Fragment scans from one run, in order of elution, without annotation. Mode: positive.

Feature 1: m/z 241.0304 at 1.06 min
162.971 999
180.980 433
164.968 124
93.066 87
163.974 76
184.888 72
190.142 72
92.064 70
147.949 67
125.132 66
166.967 66
181.982 66
113.056 64
165.098 61
150.971 58
188.833 58
165.966 57
235.967 54
198.993 46

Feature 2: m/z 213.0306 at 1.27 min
146.005 999
137.000 800
116.004 386
135.050 297
97.993 198
106.999 171
134.974 146
176.005 135
107.995 132
125.010 119
116.999 109
162.981 92
137.998 78
145.976 74
165.093 74
184.034 61
156.010 60
146.999 59
136.060 58
171.003 58
138.059 56
156.050 55

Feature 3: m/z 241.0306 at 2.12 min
162.973 999
180.982 288
163.978 125
198.992 83
166.040 68
184.020 64
218.122 61
181.993 58
188.922 55
197.106 55
196.166 54
107.083 52
185.001 52
220.964 52
147.115 49
153.152 49
113.058 48
128.891 48
159.115 48
134.981 45
153.056 44
188.024 44

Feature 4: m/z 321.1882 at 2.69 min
162.972 999
240.987 680
303.118 486
180.980 444
305.128 263
176.787 214
319.228 207
299.167 191
177.086 187
249.148 181
293.119 181
186.059 174
231.955 171
277.062 171
166.969 168
241.165 164
263.168 164
172.001 161
284.025 161
297.099 161
252.986 158
241.985 154

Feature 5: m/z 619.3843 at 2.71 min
321.131 999
322.133 286
339.140 240
323.140 82
560.238 77
505.124 65
339.179 63
186.926 61
319.088 59
335.258 59
208.191 57
545.056 57
318.062 55
306.147 54
341.113 54
394.166 54
162.967 53
135.029 52
300.160 52
467.208 49
563.087 49
459.203 48

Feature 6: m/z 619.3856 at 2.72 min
321.130 999
322.131 169
339.136 114
323.142 100
304.131 87
305.156 67
467.191 64
239.105 62
469.185 62
540.629 62
212.019 61
370.000 61
289.082 59
411.170 59
468.203 56
303.113 55
321.240 55
434.075 55
305.132 54
352.178 53
353.280 52
137.130 51

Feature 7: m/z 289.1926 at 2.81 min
287.126 999
211.089 911
273.211 607
127.157 559
259.122 543
201.071 511
243.097 511
209.076 495
271.138 479
203.094 471
167.212 447
187.064 440
235.805 440
217.040 431
211.044 407
231.174 407
225.072 400
134.030 391
244.035 391
248.210 391
255.086 384
269.173 384

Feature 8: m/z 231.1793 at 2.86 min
121.099 999
192.066 999
201.064 785
131.081 752
137.058 752
175.071 747
163.999 657
109.064 573
135.112 561
140.984 556
183.117 533
156.090 528
185.127 522
134.976 517
119.085 511
145.098 477
153.064 471
144.084 460
171.077 460
184.086 460
177.090 455
147.079 432

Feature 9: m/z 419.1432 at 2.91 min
247.128 999
329.053 536
327.057 467
248.128 231
225.150 223
291.106 221
339.140 217
287.130 203
345.065 199
330.056 180
263.128 174
205.116 172
285.042 166
121.101 160
161.138 160
376.065 156
321.136 145
233.020 131
417.195 123
269.094 121
278.105 117
105.052 115

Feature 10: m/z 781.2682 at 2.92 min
401.056 999
403.056 794
303.119 559
321.132 183
402.060 162
304.120 100
404.058 93
405.069 84
323.147 65
166.993 60
387.073 59
322.134 53
421.062 47
285.105 45
419.063 44

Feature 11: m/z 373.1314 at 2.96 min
313.059 999
293.131 854
311.061 621
163.073 581
275.127 432
232.142 327
121.101 312
164.074 276
231.137 276
312.065 272
371.160 272
294.141 269
337.033 232
95.091 229
371.074 229
152.051 218
278.120 218
233.105 207
190.138 203
259.148 200
129.070 196
132.088 196

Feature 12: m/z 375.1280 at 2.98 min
373.062 999
293.136 319
163.071 251
193.087 191
231.134 183
121.097 172
253.146 162
275.151 140
294.132 138
307.085 136
265.107 132
305.163 132
313.068 132
95.050 123
269.117 119
206.126 115
213.102 115
368.062 115
93.020 111
163.880 111
165.034 111
189.129 111

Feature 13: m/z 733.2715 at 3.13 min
289.140 999
371.063 933
387.066 831
305.134 714
385.061 672
369.065 642
389.074 389
386.066 327
193.084 294
306.134 283
429.089 266
290.145 225
287.123 196
372.070 190
231.132 187
431.086 185
370.067 175
347.063 169
365.039 166
353.097 145
331.070 120
388.068 120

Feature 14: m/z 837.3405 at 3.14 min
431.086 999
429.088 982
430.091 189
432.090 188
289.139 80
349.159 61

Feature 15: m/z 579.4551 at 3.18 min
577.333 999
447.272 335
331.185 322
357.083 314
358.081 256
329.171 211
413.233 183
231.134 168
461.252 155
317.180 149
355.094 149
445.253 145
332.190 142
462.257 125
464.262 121
315.077 116
367.031 116
529.316 114
449.058 112
78.970 109
187.154 109
431.242 109

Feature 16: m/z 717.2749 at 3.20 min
289.140 999
371.064 724
369.066 693
370.070 168
372.067 149
290.142 148
367.033 53

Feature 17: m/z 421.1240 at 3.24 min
419.048 999
339.122 224
419.253 195
383.032 144
245.107 135
121.097 121
263.094 109
187.075 107
237.020 102
192.982 100
385.936 100
393.688 98
109.100 93
157.099 93
323.158 93
351.103 93
296.077 91
297.085 89
408.929 89
135.116 88
353.737 88
123.141 86

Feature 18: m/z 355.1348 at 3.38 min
353.070 999
273.144 248
105.068 67
311.983 54
188.901 50
199.064 48
297.071 48
125.942 46
153.014 46
253.974 46
61.983 45
353.163 45
249.155 44
318.808 44
339.227 44
171.117 43
318.097 43
121.080 40
197.121 40
245.044 40
275.158 40
341.992 40

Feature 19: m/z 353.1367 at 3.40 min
273.145 999
274.147 321
275.158 177
351.214 174
313.081 148
215.138 129
351.047 114
248.049 100
233.150 95
177.092 94
216.145 94
331.088 89
119.092 86
244.235 83
199.013 81
314.103 80
157.104 78
222.918 78
278.057 78
297.068 78
95.046 77
117.070 75

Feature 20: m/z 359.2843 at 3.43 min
357.078 999
340.200 611
143.086 596
147.139 536
245.153 500
329.204 492
220.040 477
188.816 462
136.826 432
145.098 432
281.119 432
182.114 402
200.136 402
357.199 395
285.194 388
148.120 380
201.012 380
231.141 380
203.105 373
215.035 373
215.143 373
289.167 373

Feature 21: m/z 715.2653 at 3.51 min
371.063 999
355.068 903
369.065 867
353.069 859
385.052 735
383.043 325
387.060 284
313.081 258
356.069 254
370.066 254
354.075 211
150.998 195
315.076 179
249.142 177
273.152 173
305.141 166
372.069 156
287.125 152
386.053 148
499.130 142
362.171 138
540.603 134

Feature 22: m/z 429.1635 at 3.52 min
353.070 999
355.069 520
354.075 195
349.100 159
391.065 140
387.178 132
272.050 107
316.177 99
386.058 99
115.054 96
245.032 92
392.075 90
307.145 89
348.099 89
148.985 86
369.050 83
134.979 81
171.079 81
389.076 81
147.055 80
371.057 80
387.058 80

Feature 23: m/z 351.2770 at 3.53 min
273.149 999
121.101 738
207.097 698
222.120 634
349.193 626
333.203 587
265.139 579
349.083 555
293.169 531
238.097 452
170.081 444
55.893 428
147.112 420
209.108 420
207.036 412
332.083 412
153.860 404
159.058 396
172.076 389
185.096 389
227.134 389
262.995 389

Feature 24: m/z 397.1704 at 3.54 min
355.070 999
337.078 831
339.072 553
257.149 351
356.070 280
119.082 250
147.114 215
315.076 206
199.148 200
285.096 193
159.116 191
133.102 183
373.073 181
148.122 175
121.096 170
269.077 162
145.099 160
338.077 160
353.072 158
131.083 154
187.148 154
313.079 139

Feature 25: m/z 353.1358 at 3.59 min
273.145 999
257.154 838
251.121 804
222.120 660
335.220 635
265.134 618
311.068 610
268.068 593
271.127 593
335.059 576
270.063 533
351.049 525
272.130 516
228.260 508
267.320 500
351.213 491
174.070 483
141.111 474
145.097 474
133.097 466
181.088 466
338.072 457

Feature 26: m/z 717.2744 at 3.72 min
371.064 999
369.067 980
387.061 289
273.140 220
385.054 213
370.068 185
389.072 167
313.078 162
315.074 160
297.076 128
388.058 118
307.124 99
373.064 96
355.071 93
715.401 91
316.079 87
386.059 87
153.022 85
372.064 80
187.149 78
433.035 72
211.056 71

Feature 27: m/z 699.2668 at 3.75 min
353.067 999
355.067 644
273.142 404
369.070 375
371.062 317
313.075 308
315.074 277
351.055 271
356.072 212
215.142 205
354.071 199
271.125 177
274.148 172
185.123 165
233.151 156
259.097 156
259.161 154
367.043 143
295.065 138
335.070 134
375.213 121
388.089 116

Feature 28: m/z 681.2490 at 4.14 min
353.056 999
351.054 800
369.065 227
371.065 217
355.072 209
354.065 168
370.064 99
415.090 70
133.078 68
356.075 62
352.057 61
351.103 60
280.058 56
200.119 54
369.200 54
260.101 53
482.120 50
121.100 50
226.151 50
163.112 49
192.993 49
351.252 49

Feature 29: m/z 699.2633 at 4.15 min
369.068 999
371.065 540
370.065 373
289.138 229
354.049 171
372.071 150
369.027 148
353.056 146
573.439 128
531.051 126
219.005 120
437.432 109
145.056 107
485.775 107
174.134 103
148.116 101
371.207 101
436.862 99
485.968 99
201.094 97
429.931 93
516.160 93

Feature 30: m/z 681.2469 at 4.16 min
353.055 999
351.055 950
369.066 347
355.070 240
352.058 220
354.057 213
371.061 167
271.131 61
353.220 60
204.230 52
370.064 52
200.944 51
356.063 48
168.114 45
523.083 45
136.979 44
213.129 44
354.864 42
528.760 42
354.969 41
372.065 41
161.100 40

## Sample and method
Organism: Cyanobacteria
Acquired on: maXis
Preparation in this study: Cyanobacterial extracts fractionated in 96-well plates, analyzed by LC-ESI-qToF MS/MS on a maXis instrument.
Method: LC-ESI-qToF MS/MS, maXis
Title: Cyanobacteria
